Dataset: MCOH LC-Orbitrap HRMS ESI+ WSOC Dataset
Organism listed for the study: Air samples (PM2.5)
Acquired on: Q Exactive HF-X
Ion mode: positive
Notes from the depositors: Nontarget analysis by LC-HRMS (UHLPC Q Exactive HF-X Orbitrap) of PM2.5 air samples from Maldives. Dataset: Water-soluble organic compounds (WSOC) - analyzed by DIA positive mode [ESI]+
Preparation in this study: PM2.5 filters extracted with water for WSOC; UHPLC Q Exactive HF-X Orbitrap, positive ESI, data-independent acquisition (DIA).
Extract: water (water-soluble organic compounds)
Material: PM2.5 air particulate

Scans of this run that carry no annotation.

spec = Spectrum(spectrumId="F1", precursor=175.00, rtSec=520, peaks={148.0868: 100, 134.0963: 91, 102.0936: 91, 91.0593: 82, 65.0387: 73, 95.0534: 70, 79.0590: 70, 81.0772: 62, 99.0474: 58, 97.0681: 52})

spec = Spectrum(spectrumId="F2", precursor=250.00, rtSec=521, peaks={59.0606: 100, 91.0594: 32, 95.0534: 24, 65.0387: 23, 79.0590: 20, 113.0345: 20, 89.0657: 19, 244.0927: 18, 53.0389: 17, 115.0542: 15})

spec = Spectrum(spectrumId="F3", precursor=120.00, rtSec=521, peaks={60.0446: 100, 91.0593: 63, 110.0600: 59, 79.0590: 40, 55.0545: 37, 67.0543: 31, 58.0653: 28, 114.0913: 26, 65.0387: 25, 80.0542: 23})

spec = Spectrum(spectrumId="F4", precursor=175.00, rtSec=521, peaks={148.0868: 100, 102.0936: 93, 134.0963: 88, 91.0593: 87, 65.0387: 83, 95.0534: 77, 79.0590: 73, 99.0473: 66, 81.0772: 64, 97.0680: 62})

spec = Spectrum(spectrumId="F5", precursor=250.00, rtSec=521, peaks={59.0606: 100, 91.0593: 32, 65.0387: 21, 95.0534: 21, 79.0590: 19, 113.0345: 19, 89.0657: 18, 244.0926: 16, 53.0389: 15, 204.1019: 14})

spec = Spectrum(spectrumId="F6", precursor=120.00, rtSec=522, peaks={60.0446: 100, 91.0593: 55, 110.0600: 47, 79.0590: 36, 55.0545: 35, 67.0543: 30, 65.0387: 26, 58.0653: 25, 114.0913: 25, 80.0543: 21})

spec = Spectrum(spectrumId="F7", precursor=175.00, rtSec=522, peaks={102.0936: 100, 148.0868: 100, 134.0963: 94, 91.0593: 85, 79.0590: 82, 99.0474: 81, 65.0387: 80, 95.0534: 79, 81.0772: 72, 95.0898: 64})

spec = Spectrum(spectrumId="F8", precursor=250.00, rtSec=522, peaks={59.0606: 100, 91.0593: 31, 95.0534: 23, 65.0387: 21, 79.0590: 20, 113.0345: 19, 244.0927: 17, 53.0389: 16, 89.0657: 16, 115.0542: 15})

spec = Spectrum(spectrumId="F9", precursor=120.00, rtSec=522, peaks={60.0446: 100, 91.0594: 59, 110.0600: 52, 79.0590: 37, 55.0545: 35, 67.0543: 29, 58.0654: 28, 114.0913: 25, 65.0387: 25, 69.0699: 22})

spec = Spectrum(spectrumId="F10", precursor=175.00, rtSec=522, peaks={134.0963: 100, 148.0868: 99, 102.0936: 97, 95.0534: 86, 99.0474: 86, 91.0594: 84, 65.0387: 82, 79.0590: 79, 81.0772: 66, 95.0898: 62})

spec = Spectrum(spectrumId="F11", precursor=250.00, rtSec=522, peaks={59.0606: 100, 91.0594: 31, 65.0387: 23, 95.0534: 21, 79.0590: 20, 113.0345: 17, 244.0926: 17, 53.0389: 16, 115.0542: 15, 99.0474: 15})

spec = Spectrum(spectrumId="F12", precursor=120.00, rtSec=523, peaks={60.0446: 100, 91.0593: 54, 110.0599: 49, 79.0589: 37, 55.0545: 35, 67.0543: 28, 58.0653: 25, 65.0387: 24, 114.0913: 22, 69.0699: 21})

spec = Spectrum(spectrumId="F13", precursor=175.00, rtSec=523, peaks={148.0868: 100, 99.0473: 99, 102.0936: 97, 134.0963: 91, 91.0593: 89, 65.0387: 83, 95.0534: 80, 79.0589: 79, 95.0898: 69, 97.0680: 69})

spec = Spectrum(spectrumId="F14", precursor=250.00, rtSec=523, peaks={59.0606: 100, 91.0593: 32, 65.0387: 22, 95.0534: 22, 79.0590: 21, 53.0389: 18, 113.0344: 18, 244.0925: 15, 99.0473: 15, 115.0541: 15})

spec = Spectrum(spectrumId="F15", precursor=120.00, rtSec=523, peaks={60.0446: 100, 91.0594: 54, 110.0600: 47, 55.0545: 37, 79.0590: 37, 67.0543: 31, 58.0654: 26, 65.0387: 26, 69.0699: 23, 114.0913: 22})

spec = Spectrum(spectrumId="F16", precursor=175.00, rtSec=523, peaks={99.0474: 100, 148.0868: 87, 102.0936: 85, 134.0963: 85, 91.0594: 73, 79.0590: 67, 95.0534: 67, 95.0898: 63, 97.0681: 63, 65.0387: 61})

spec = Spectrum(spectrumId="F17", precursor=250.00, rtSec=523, peaks={59.0606: 100, 91.0594: 32, 65.0387: 23, 95.0534: 23, 79.0590: 21, 113.0345: 19, 99.0474: 17, 53.0389: 17, 244.0927: 16, 69.9924: 15})

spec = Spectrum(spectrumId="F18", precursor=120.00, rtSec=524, peaks={60.0446: 100, 91.0593: 55, 110.0600: 47, 79.0590: 35, 55.0545: 35, 67.0543: 29, 58.0653: 28, 69.0699: 25, 65.0387: 24, 114.0913: 20})

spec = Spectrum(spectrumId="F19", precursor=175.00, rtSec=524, peaks={99.0474: 100, 148.0868: 80, 102.0936: 78, 134.0963: 75, 95.0534: 75, 91.0594: 74, 65.0387: 72, 79.0590: 68, 97.0681: 67, 73.0760: 65})

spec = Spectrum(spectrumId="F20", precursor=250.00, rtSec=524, peaks={59.0606: 100, 91.0594: 31, 65.0387: 22, 79.0590: 20, 95.0534: 20, 113.0345: 18, 53.0389: 17, 99.0474: 16, 115.0542: 15, 244.0926: 15})

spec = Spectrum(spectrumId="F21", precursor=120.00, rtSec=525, peaks={60.0446: 100, 91.0593: 58, 110.0600: 50, 79.0590: 39, 55.0545: 36, 67.0543: 31, 58.0653: 30, 69.0699: 25, 65.0387: 24, 81.0772: 20})

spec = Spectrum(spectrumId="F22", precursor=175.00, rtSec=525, peaks={99.0474: 100, 73.0760: 93, 148.0868: 81, 134.0963: 74, 102.0936: 74, 91.0594: 72, 95.0534: 68, 65.0387: 66, 79.0590: 65, 93.0741: 62})

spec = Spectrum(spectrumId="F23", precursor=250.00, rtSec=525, peaks={59.0606: 100, 91.0594: 32, 65.0387: 24, 95.0534: 24, 79.0590: 22, 113.0345: 19, 99.0474: 19, 53.0389: 17, 244.0927: 17, 115.0542: 16})

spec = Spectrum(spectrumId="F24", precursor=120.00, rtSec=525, peaks={60.0446: 100, 91.0594: 54, 110.0600: 50, 55.0545: 35, 79.0590: 34, 67.0543: 31, 58.0654: 26, 65.0387: 25, 69.0699: 23, 81.0772: 20})

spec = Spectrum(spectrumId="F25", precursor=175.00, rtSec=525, peaks={73.0760: 100, 99.0474: 75, 148.0869: 55, 102.0936: 52, 134.0963: 52, 97.0681: 45, 91.0594: 45, 95.0898: 45, 95.0534: 44, 55.0545: 43})

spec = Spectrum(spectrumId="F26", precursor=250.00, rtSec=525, peaks={59.0606: 100, 91.0594: 28, 65.0387: 22, 79.0590: 20, 95.0534: 19, 113.0345: 16, 99.0474: 16, 53.0389: 16, 115.0542: 15, 69.9924: 14})

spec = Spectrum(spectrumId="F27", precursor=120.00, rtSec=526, peaks={60.0446: 100, 91.0594: 57, 110.0600: 46, 79.0590: 38, 55.0545: 35, 67.0543: 30, 58.0654: 25, 65.0387: 23, 69.0700: 22, 53.0389: 18})

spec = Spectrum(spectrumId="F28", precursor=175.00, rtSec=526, peaks={73.0760: 100, 99.0474: 52, 148.0869: 39, 55.0545: 37, 155.1542: 35, 97.0681: 32, 91.0594: 32, 81.0772: 32, 134.0964: 32, 95.0898: 31})

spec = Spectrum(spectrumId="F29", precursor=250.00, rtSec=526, peaks={59.0606: 100, 91.0594: 33, 65.0387: 24, 95.0534: 23, 79.0590: 22, 113.0345: 19, 99.0474: 19, 69.9924: 16, 53.0389: 16, 244.0927: 16})

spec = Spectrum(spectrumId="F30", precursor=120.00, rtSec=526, peaks={60.0446: 100, 91.0594: 50, 110.0600: 43, 55.0545: 35, 79.0590: 33, 67.0543: 29, 58.0654: 25, 65.0387: 23, 69.0699: 21, 81.0772: 19})
